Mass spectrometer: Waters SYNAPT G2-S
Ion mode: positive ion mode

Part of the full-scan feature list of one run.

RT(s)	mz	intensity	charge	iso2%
307	181.927	2.3e2	-	-
307	233.076	1.2e2	-	-
307	112.963	1.0e2	-	-
308	232.069	1.2e2	-	-
308	218.924	1.2e2	-	-
308	97.954	9.9e1	-	-
308	220.054	9.1e1	-	-
308	209.923	3.0e2	-	-
308	209.978	1.8e2	-	-
308	191.934	1.7e2	-	-
308	139.956	1.7e2	-	-
308	140.063	9.5e1	-	-
308	277.123	7.5e1	-	-
309	301.075	3.6e2	-	-
309	218.103	1.8e2	-	-
309	115.000	1.5e2	-	-
309	151.919	1.4e2	-	-
309	168.949	1.4e2	-	-
309	149.090	1.1e2	-	-
309	190.928	2.8e2	-	-
309	170.973	2.7e2	-	-
309	134.936	2.5e2	-	-
309	135.074	9.3e1	-	-
309	193.998	5.8e1	-	-
309	268.910	3.0e2	-	-
309	127.972	2.2e2	-	-
309	195.114	1.6e2	-	-
309	118.059	1.2e2	-	-
309	125.101	1.1e2	-	-
309	158.956	8.8e1	-	-
309	133.058	8.7e1	-	-
310	125.980	3.1e2	-	-
310	429.252	1.4e2	-	-
310	98.965	1.2e2	-	-
310	312.327	1.0e2	-	-
310	218.099	9.8e1	-	-
310	179.913	8.2e1	-	-
310	192.937	1.8e2	-	-
310	201.883	1.2e2	-	-
311	145.030	1.7e2	-	-
311	114.958	1.6e2	-	-
311	207.982	1.3e2	-	-
311	181.982	9.8e1	-	-
311	140.958	1.9e2	-	-
312	131.944	1.4e2	-	-
312	130.058	1.4e2	-	-
312	218.150	7.7e1	-	-
312	230.889	1.5e2	-	-
312	209.927	1.5e2	-	-
312	189.016	1.3e2	-	-
312	220.932	1.3e2	-	-
313	172.127	1.8e2	-	-
313	195.116	1.7e2	-	-
313	127.949	1.4e2	-	-
313	156.956	9.3e1	-	-
313	136.914	1.7e2	-	-
313	187.121	1.6e2	-	-
313	140.061	1.5e2	-	-
313	284.294	1.5e2	-	-
313	268.907	1.1e2	-	-
313	236.936	9.3e1	-	-
313	204.112	2.5e2	-	-
313	144.074	2.1e2	-	-
313	124.080	7.4e1	-	-
313	78.977	6.2e1	-	-
314	179.058	1.8e2	-	-
314	192.142	1.3e2	-	-
314	192.943	3.0e2	-	-
314	156.038	2.2e2	-	-
314	182.959	1.9e2	-	-
314	270.916	1.3e2	-	-
315	184.988	2.5e2	-	-
315	140.961	2.2e2	-	-
315	126.980	1.3e2	-	-
315	235.023	1.2e2	-	-
315	187.090	2.3e2	-	-
315	158.082	1.6e2	-	-
315	222.957	1.3e2	-	-
315	179.060	1.3e2	-	-
315	114.958	1.2e2	-	-
315	144.976	1.1e2	-	-
315	177.942	1.0e2	-	-
315	115.956	9.6e1	-	-
316	279.864	1.4e2	-	-
316	140.062	1.1e2	-	-
316	384.272	1.0e2	-	-
316	383.265	1.0e2	-	-
316	122.053	8.0e1	-	-
316	142.096	7.7e1	-	-
316	163.034	1.2e2	-	-
318	189.016	1.3e2	-	-
318	158.957	1.2e2	-	-
319	181.928	3.1e2	-	-
319	157.997	1.2e2	-	-
319	170.090	1.8e2	-	-
319	181.103	1.7e2	-	-
319	241.102	9.9e1	-	-
319	209.924	2.3e2	-	-
319	136.925	1.8e2	-	-
319	154.978	1.2e2	-	-
319	124.950	1.1e2	-	-
319	220.933	9.2e1	-	-
319	141.929	9.1e1	-	-
320	177.123	1.8e2	-	-
320	156.957	1.6e2	-	-
320	161.090	1.4e2	-	-
320	111.085	1.2e2	-	-
320	192.945	3.2e2	-	-
320	268.909	2.7e2	-	-
320	143.953	1.3e2	-	-
320	187.122	1.1e2	-	-
320	191.913	1.1e2	-	-
320	173.043	3.8e2	-	-
320	190.928	2.5e2	-	-
320	192.943	2.4e2	-	-
320	172.129	1.8e2	-	-
320	93.967	1.5e2	-	-
320	135.074	1.4e2	-	-
320	130.002	1.2e2	-	-
320	131.077	1.1e2	-	-
321	125.979	2.7e2	-	-
321	229.139	2.5e2	-	-
321	258.884	1.4e2	-	-
321	218.923	9.8e1	-	-
321	211.090	8.8e1	-	-
321	239.146	3.3e2	-	-
321	281.100	8.9e1	-	-
321	192.153	2.9e2	-	-
321	116.969	2.8e2	-	-
321	223.902	1.4e2	-	-
322	189.017	2.4e2	-	-
322	151.916	2.2e2	-	-
322	170.112	1.3e2	-	-
322	384.272	4.5e1	-	-
322	115.000	1.8e2	-	-
322	232.944	9.2e1	-	-
323	89.932	2.4e2	-	-
323	127.974	2.4e2	-	-
323	214.136	1.9e2	-	-
323	135.985	1.4e2	-	-
323	222.958	1.3e2	-	-
323	138.979	1.2e2	-	-
323	140.994	1.2e2	-	-
323	186.998	6.6e1	-	-
323	182.957	2.9e2	-	-
323	413.274	2.7e2	-	-
323	167.912	1.0e2	-	-
323	293.107	9.4e1	-	-
323	188.932	6.5e1	-	-
324	191.140	3.6e2	-	-
324	94.959	1.7e2	-	-
324	277.104	3.0e2	-	-
324	114.962	2.2e2	-	-
324	101.933	1.4e2	-	-
325	102.006	3.3e2	-	-
325	154.977	2.0e2	-	-
325	103.948	1.9e2	-	-
325	197.123	1.6e2	-	-
325	192.946	1.4e2	-	-
326	166.953	1.9e2	-	-
326	161.090	1.5e2	-	-
326	209.978	1.3e2	-	-
326	218.105	1.8e2	-	-
326	219.893	1.4e2	-	-
327	192.943	2.5e2	-	-
327	136.106	1.6e2	-	-
327	193.927	1.3e2	-	-
327	142.960	2.3e2	-	-
328	231.117	2.0e2	-	-
328	140.062	1.8e2	-	-
328	207.982	1.7e2	-	-
328	156.955	1.4e2	-	-
328	204.112	1.3e2	-	-
328	230.887	2.2e2	-	-
328	105.026	1.4e2	-	-
328	89.052	1.2e2	-	-
328	140.961	8.6e1	-	-
328	130.960	3.2e2	-	-
328	95.966	1.7e2	-	-
328	284.235	1.4e2	-	-
328	125.101	1.3e2	-	-
328	192.139	1.2e2	-	-
328	184.879	1.2e2	-	-
328	90.970	1.1e2	-	-
329	97.984	1.6e2	-	-
329	218.923	1.1e2	-	-
331	172.972	1.8e2	-	-
331	135.074	1.0e2	-	-
331	151.918	9.8e1	-	-
331	122.956	9.5e1	-	-
331	209.924	3.2e2	-	-
331	126.965	2.9e2	-	-
331	122.053	7.9e1	-	-
331	109.963	2.5e2	-	-
331	312.327	1.6e2	-	-
331	208.941	1.4e2	-	-
331	138.966	1.4e2	-	-
331	231.115	1.4e2	-	-
331	100.925	1.3e2	-	-
331	284.239	9.7e1	-	-
